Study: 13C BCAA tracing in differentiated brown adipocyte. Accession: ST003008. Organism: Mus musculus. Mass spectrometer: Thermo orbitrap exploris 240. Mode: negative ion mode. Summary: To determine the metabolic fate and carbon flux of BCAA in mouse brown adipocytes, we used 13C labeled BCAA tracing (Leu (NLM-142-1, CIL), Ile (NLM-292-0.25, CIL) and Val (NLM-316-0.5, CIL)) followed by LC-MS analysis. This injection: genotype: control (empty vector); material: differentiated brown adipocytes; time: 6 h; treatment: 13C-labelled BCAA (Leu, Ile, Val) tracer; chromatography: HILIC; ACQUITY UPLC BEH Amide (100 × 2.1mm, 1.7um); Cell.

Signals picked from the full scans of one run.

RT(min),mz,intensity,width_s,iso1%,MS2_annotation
5.76,181.029,2.8e6,3,4,
5.76,217.003,2.5e6,11,7,
5.76,131.035,1.8e6,9,4,
5.76,87.009,1.5e6,11,-,C3H3O3-
5.76,301.057,1.3e6,4,13,
5.76,253.057,1.1e6,6,9,C8H13O9-
5.77,119.035,6.7e6,4,6,
5.79,287.052,2.8e6,5,11,
5.79,151.061,1.7e6,9,-,C5H11O5-
5.79,112.986,1.6e6,13,-,
5.83,120.029,3.6e6,10,-,
5.83,135.030,3.4e6,3,5,
5.83,114.056,1.6e6,4,10,
5.90,156.990,3.5e6,4,-,
5.91,112.986,1.5e6,6,-,
5.93,121.089,1.6e6,4,-,
5.94,134.047,1.9e6,3,6,C5H5N5 [M-H]-
5.94,151.061,1.8e6,6,-,
5.97,156.991,1.9e8,5,0,
5.97,202.079,5.1e7,5,13,
5.97,352.944,3.3e7,3,9,
5.97,450.922,1.7e7,3,11,
5.97,254.968,1.3e7,3,6,
5.97,157.994,8.4e6,5,10,
5.97,548.899,6.5e6,3,16,
5.97,310.934,2.8e6,5,7,
5.97,142.975,2.8e6,5,4,
5.97,408.911,2.3e6,5,8,
5.97,646.876,2.1e6,3,18,
5.97,506.888,1.3e6,4,12,
6.00,179.038,1.1e6,3,-,
6.01,151.061,1.8e6,9,-,
6.03,89.024,2.6e6,3,-,C3H5O3-
6.05,89.024,2.5e6,3,-,C3H5O3-
6.05,112.986,1.3e6,6,-,
6.10,141.017,3.6e6,4,-,
6.14,112.986,1.1e6,10,-,
6.24,151.061,1.6e6,7,-,
6.24,165.040,1.6e6,10,5,C5H9O6-
6.27,89.024,2.3e6,5,-,C3H5O3-
6.32,89.024,2.6e6,7,-,C3H5O3-
6.32,151.061,1.8e6,8,-,
6.33,108.012,9.7e6,3,2,
6.33,239.014,4.4e6,3,-,
6.33,420.118,3.3e6,3,14,
6.33,192.990,2.1e6,4,-,
6.33,88.040,1.4e6,2,-,
6.35,374.094,1.1e6,3,13,
6.36,245.043,4.3e6,4,7,C6H14O8P-
6.36,118.051,1.3e6,7,-,C4H8NO3-
6.38,88.040,1.3e7,4,4,
6.38,158.009,1.9e6,3,-,C5H4NO5-
6.38,146.966,1.3e6,5,-,
6.38,185.020,1.1e6,3,-,C6H5N2O5-
6.39,89.024,2.8e6,5,-,C3H5O3-
6.39,112.986,1.5e6,9,-,
6.40,195.051,1.3e6,4,-,
6.40,172.958,1.2e6,4,-,
6.42,212.065,7.8e6,3,-,
6.42,170.043,4.3e6,3,-,
6.42,294.069,2.0e6,3,-,
6.42,130.062,1.7e6,3,-,C4H8N3O2-
6.42,376.071,1.7e6,3,-,
6.42,179.038,1.3e6,3,-,
6.43,141.017,3.3e8,4,4,
6.43,127.001,5.4e6,3,3,
6.43,458.074,1.2e6,3,-,
6.45,202.079,2.0e8,4,14,
6.45,305.023,2.0e8,4,8,
6.45,387.026,1.5e8,4,11,
6.45,223.020,1.1e8,6,7,
6.45,469.029,8.6e7,4,13,
6.45,551.032,5.2e7,4,16,
6.45,633.035,2.6e7,4,19,
6.45,715.039,1.5e7,4,19,
6.45,345.015,1.0e7,6,10,
6.45,656.997,8.4e6,4,14,
6.45,574.994,7.6e6,4,17,
6.45,427.018,7.4e6,5,10,
6.45,263.013,6.9e6,6,8,
6.45,492.990,5.3e6,6,13,
6.45,797.042,5.2e6,4,-,
6.45,410.987,4.3e6,6,8,
6.45,291.008,3.7e6,5,9,
6.45,373.010,3.7e6,4,10,
6.45,821.003,3.3e6,4,16,
6.45,615.995,2.9e6,4,-,
6.45,879.045,2.5e6,3,22,
6.45,455.013,2.2e6,4,13,
6.45,697.998,2.2e6,4,15,
6.45,686.018,1.9e6,3,43,
6.45,709.979,1.6e6,4,-,
6.45,780.001,1.6e6,3,20,
6.45,209.004,1.6e6,5,-,
6.45,591.025,1.4e6,5,16,
6.45,533.992,1.4e6,4,-,
6.45,537.017,1.3e6,4,-,
6.45,739.501,1.2e6,3,72,
6.45,668.977,1.2e6,4,45,
6.45,553.012,1.1e6,4,-,
6.45,862.004,1.1e6,3,-,
6.46,127.001,5.4e6,7,3,
6.46,739.000,5.3e6,4,16,
6.46,509.022,5.1e6,4,15,
6.46,604.015,1.2e6,3,-,
6.46,750.981,1.1e6,4,58,
6.47,141.017,3.3e8,6,4,
6.47,200.054,2.1e7,3,7,
6.47,282.057,5.2e6,3,10,
6.47,364.060,5.0e6,3,7,
6.47,446.063,4.2e6,3,-,
6.47,181.009,3.5e6,6,3,
6.47,528.066,3.0e6,3,15,
6.47,610.070,1.7e6,3,-,
6.49,118.051,1.1e7,3,6,C4H8NO3-
6.49,259.091,3.2e6,3,-,
6.49,263.097,3.2e6,4,-,
6.49,99.006,2.9e6,10,-,
6.49,328.984,1.3e6,9,-,
6.50,195.051,4.7e6,3,7,C6H12O7 [M-H]-
6.50,203.029,2.4e6,3,-,
6.50,246.981,1.3e6,8,-,
6.50,172.958,1.1e6,3,-,
6.50,165.040,1.1e6,3,-,
6.55,89.024,1.9e6,8,-,C3H5O3-
6.57,142.020,1.4e6,7,-,
6.59,146.966,1.1e6,7,-,
6.60,74.025,2.4e6,2,7,
6.61,141.017,1.1e7,3,-,
6.63,146.966,1.5e6,9,-,
6.64,118.051,6.2e6,3,-,
6.67,145.014,4.9e6,2,-,C5H5O5-
6.70,145.014,1.1e7,3,15,C5H5O5-
6.70,101.024,3.0e6,3,-,
6.70,89.024,1.9e6,7,-,C3H5O3-
6.70,117.047,1.2e6,4,-,
6.71,151.061,1.7e6,5,-,
6.74,118.051,1.4e6,5,-,C4H8NO3-
6.79,145.062,1.0e7,3,13,
6.79,313.113,1.8e6,4,27,
6.79,191.067,1.4e6,4,-,
6.79,230.039,1.4e6,2,13,
6.79,227.065,1.2e6,6,15,
6.81,202.079,9.2e6,11,-,
6.81,151.061,1.8e6,17,-,
6.82,71.014,1.8e6,2,8,
6.83,115.004,1.4e7,2,12,C4H3O4-
6.85,104.035,3.8e6,2,4,C3H6NO3-
6.85,89.024,1.8e6,4,-,C3H5O3-
6.86,103.004,3.1e6,17,9,
6.88,195.051,2.0e6,4,6,
6.90,101.024,9.2e6,2,-,
6.90,103.004,2.4e6,3,9,
6.90,103.031,1.1e6,4,-,
6.92,89.024,1.8e6,3,-,C3H5O3-
6.93,103.004,2.9e6,13,7,
6.93,102.028,1.5e6,6,-,
6.95,101.024,4.7e6,4,-,
6.99,117.019,4.6e6,3,16,
7.00,316.117,2.3e6,3,10,C10H23NO8P-
7.04,147.030,1.4e6,3,-,2-Hydroxyglutaric acid; C5H8O5 [M-H]-
7.06,151.061,1.9e6,3,-,
7.07,147.030,5.8e6,3,14,2-Hydroxyglutaric acid; C5H8O5 [M-H]-
7.08,242.052,4.8e6,4,9,
7.08,141.017,4.6e6,8,-,
7.08,267.072,4.2e6,3,11,C9H15O9-
7.08,359.119,4.0e6,3,14,C12H23O12-
7.08,154.062,2.9e6,3,6,
7.08,284.099,1.2e6,3,14,
7.08,145.062,1.2e6,3,10,C5H9N2O3-
7.08,298.114,1.2e6,3,12,C10H20NO9-
7.08,222.062,1.1e6,4,-,
7.10,239.077,1.8e8,4,9,C8H15O8-
7.10,202.079,8.4e7,3,14,
7.10,174.041,1.8e7,3,5,
7.10,215.033,1.4e7,4,6,
7.10,180.059,9.1e6,3,2,
7.10,367.105,3.9e6,4,14,
7.10,161.046,3.9e6,4,6,
7.10,225.062,2.7e6,4,7,
7.10,151.061,2.2e6,49,-,
7.10,181.060,1.6e6,3,-,
7.10,179.061,1.1e6,3,-,
7.11,214.049,5.0e7,3,5,C5H13NO6P-
7.14,146.046,4.0e7,4,16,C5H8NO4-
7.14,315.081,3.2e6,3,31,
7.14,128.035,2.5e6,4,15,C5H6NO3-
7.14,317.088,1.6e6,3,-,
7.14,102.056,1.5e6,3,-,
7.14,261.073,1.4e6,3,21,
7.14,337.063,1.2e6,3,33,
7.14,562.092,1.2e6,4,25,
7.16,304.061,3.0e6,4,14,C10H14N3O6S-
7.16,89.024,2.2e6,6,-,C3H5O3-
7.17,133.014,2.6e6,3,-,
7.18,306.077,2.8e7,4,14,
7.18,328.059,1.8e6,5,14,
7.18,613.161,1.1e6,3,35,
7.21,134.018,9.3e6,3,11,
7.23,133.014,1.2e8,3,8,
7.23,275.022,6.8e6,4,16,
7.23,115.004,3.7e6,6,8,C4H3O4-
7.23,89.024,2.5e6,7,-,C3H5O3-
7.23,308.992,2.3e6,4,15,
7.23,274.025,1.9e6,4,10,
7.24,132.030,9.2e6,3,6,C4H6NO4-
7.24,236.988,1.7e6,9,9,
7.24,314.965,1.4e6,5,4,
7.24,288.034,1.4e6,4,16,
7.26,287.050,2.1e6,6,19,
7.27,133.014,8.1e7,5,11,
7.27,132.030,8.4e6,8,7,C4H6NO4-
7.31,89.024,2.2e6,6,-,C3H5O3-
7.31,273.038,1.1e6,4,-,C7H14O9P-
7.38,133.014,2.0e7,3,-,
7.44,132.030,2.7e6,12,-,C4H6NO4-
7.45,133.014,1.3e7,10,-,C4H5O5-
7.45,175.036,1.1e6,3,9,
7.48,321.088,2.8e6,3,13,
7.57,141.017,1.5e6,9,-,
7.62,173.009,1.3e7,4,15,
7.62,129.019,2.7e6,5,-,
7.62,346.055,1.4e6,6,11,C10H13N5O7P-
7.63,98.956,1.4e6,3,-,
7.64,194.927,7.7e7,3,0,
7.64,202.079,2.7e7,4,14,
7.64,216.909,2.1e6,4,-,
7.64,195.927,1.1e6,3,-,
7.66,96.960,3.5e7,4,-,
7.66,174.937,2.4e6,5,-,
7.66,89.024,2.2e6,14,-,C3H5O3-
7.67,268.974,7.4e6,3,3,
7.67,606.075,5.0e6,4,25,
7.67,266.958,3.7e6,3,-,
7.67,190.035,3.5e6,4,6,
7.69,171.006,6.0e6,5,3,
7.70,341.004,2.3e6,3,7,
7.70,343.020,2.1e6,3,7,
7.72,662.102,5.0e6,4,23,
7.74,133.014,6.1e6,5,-,Malic acid; C4H6O5 [M-H]-
7.76,333.059,1.6e7,4,10,C9H18O11P-
7.78,133.014,5.4e6,7,-,Malic acid; C4H6O5 [M-H]-
7.81,325.035,2.2e6,3,12,
7.83,212.981,2.4e6,4,5,C4H6O8P-
7.84,565.048,1.3e7,3,19,Uridine diphosphate glucose; C15H24N2O17P2 [M-H]-
7.84,202.079,1.0e7,7,-,
7.84,421.064,2.2e6,3,9,
7.84,291.963,1.2e6,2,-,
7.84,78.959,1.1e6,3,-,
7.88,133.014,4.3e6,13,-,Malic acid; C4H6O5 [M-H]-
7.89,289.068,1.2e6,3,-,
7.92,337.083,2.6e6,4,13,
7.98,354.061,1.1e6,4,12,
8.01,141.017,1.3e6,30,-,
8.01,235.954,1.1e6,12,-,
8.09,208.045,2.9e6,17,8,
8.09,194.906,2.0e6,25,-,
8.10,154.975,7.3e6,5,2,
8.10,232.952,2.8e6,6,3,
8.10,310.958,1.8e6,3,4,
8.10,310.930,1.3e6,5,-,
8.18,191.020,2.0e7,8,15,Citric acid; C6H8O7 [M-H]-
8.27,191.020,1.9e7,4,15,Citric acid; C6H8O7 [M-H]-
8.28,579.027,3.8e6,2,19,Uridine 5'-diphosphoglucuronic acid; C15H22N2O18P2 [M-H]-
8.33,505.988,3.8e6,3,9,
8.33,89.024,2.5e6,9,-,C3H5O3-
8.35,234.941,1.1e6,4,2,
8.40,151.061,1.9e6,38,-,C5H11O5-
8.42,482.961,1.3e6,4,11,
8.43,194.906,3.8e6,12,-,
8.52,89.024,2.6e6,5,-,C3H5O3-
8.54,155.002,1.2e6,7,-,
8.58,194.906,5.2e6,21,0,
8.58,133.014,2.3e6,17,-,Malic acid; C4H6O5 [M-H]-
8.58,272.883,1.2e6,18,-,
8.69,151.061,2.0e6,11,-,
8.69,155.002,1.4e6,9,-,
8.70,173.104,2.8e6,2,6,
8.73,89.024,2.6e6,3,-,C3H5O3-
8.81,89.024,2.7e6,7,-,C3H5O3-
8.81,145.098,1.5e6,4,7,
8.87,172.958,4.7e6,16,-,
8.87,155.002,1.6e6,11,-,
8.94,89.024,2.8e6,3,-,C3H5O3-
8.99,141.017,1.5e6,32,-,
9.01,89.024,2.8e6,12,-,C3H5O3-
9.02,155.002,1.7e6,11,-,
9.13,89.024,2.7e6,5,-,C3H5O3-
9.14,172.958,5.3e6,16,-,
9.16,151.061,2.5e6,34,-,
9.24,155.002,1.8e6,12,-,
9.25,172.958,5.5e6,7,-,
9.28,89.024,2.7e6,7,-,C3H5O3-
9.29,155.002,1.8e6,5,-,
9.31,151.061,2.5e6,5,-,
9.49,89.024,2.7e6,14,-,C3H5O3-
9.51,194.906,3.9e6,45,-,
9.60,89.024,2.8e6,14,-,C3H5O3-
9.61,141.017,1.4e6,8,-,
9.62,172.958,6.3e6,18,-,
9.62,232.925,1.1e6,77,-,
9.64,155.002,1.8e6,11,-,
9.69,155.002,1.9e6,3,-,
9.75,235.954,2.2e6,85,-,
9.75,155.002,1.9e6,9,-,
9.80,89.024,2.8e6,6,-,C3H5O3-
9.80,232.979,1.2e6,83,-,
9.81,172.958,6.4e6,14,0,
9.84,313.931,1.7e6,77,17,
9.87,141.017,1.4e6,9,-,
9.90,89.024,2.7e6,11,-,C3H5O3-
9.92,155.002,1.9e6,7,-,
9.95,208.935,1.8e6,49,-,
9.98,151.061,2.9e6,56,6,
10.02,155.002,1.9e6,7,-,
10.28,94.981,1.1e6,11,-,
10.40,94.981,1.5e6,8,-,
10.45,94.981,3.5e6,5,-,
10.48,357.937,1.1e6,11,18,
10.49,94.981,1.2e7,5,-,
10.49,112.986,1.4e6,21,-,C2F3O2-
10.55,155.002,3.1e6,15,-,
10.55,119.017,1.6e6,7,-,C4H7O2S-
10.59,196.994,1.1e6,13,-,
10.60,94.981,1.4e7,7,-,
10.60,112.986,1.7e6,11,-,C2F3O2-
10.62,172.958,3.6e6,13,-,
10.66,94.981,1.4e7,7,-,CH3O3S-
10.66,135.945,2.0e6,12,-,
10.66,116.929,1.6e6,8,-,
10.71,135.945,2.1e6,31,-,
10.71,116.929,1.6e6,30,-,
10.75,94.981,1.4e7,7,-,CH3O3S-
10.85,119.017,1.8e6,9,-,C4H7O2S-
10.93,94.981,1.5e7,19,-,CH3O3S-
11.18,94.981,1.5e7,12,-,
11.32,172.958,4.7e6,47,-,
11.32,119.017,1.9e6,35,-,C4H7O2S-
11.32,116.929,1.7e6,11,-,
11.33,196.994,1.3e6,48,-,
11.34,112.986,1.5e6,7,-,C2F3O2-
11.36,94.981,1.4e7,3,-,
11.36,155.002,4.1e6,47,-,
11.38,94.981,1.4e7,11,-,
11.47,112.986,1.5e6,6,-,C2F3O2-
11.49,116.929,1.9e6,11,-,
11.56,172.958,4.4e6,12,-,
11.69,119.017,1.5e6,14,-,C4H7O2S-
11.70,94.981,1.2e7,12,-,
11.70,172.958,4.2e6,8,-,
11.71,112.986,1.6e6,3,-,C2F3O2-
11.77,135.945,1.1e6,3,-,
11.82,94.981,1.1e7,4,-,
11.84,116.929,1.9e6,6,-,
11.88,94.981,1.1e7,8,-,
11.93,73.029,2.1e6,3,-,
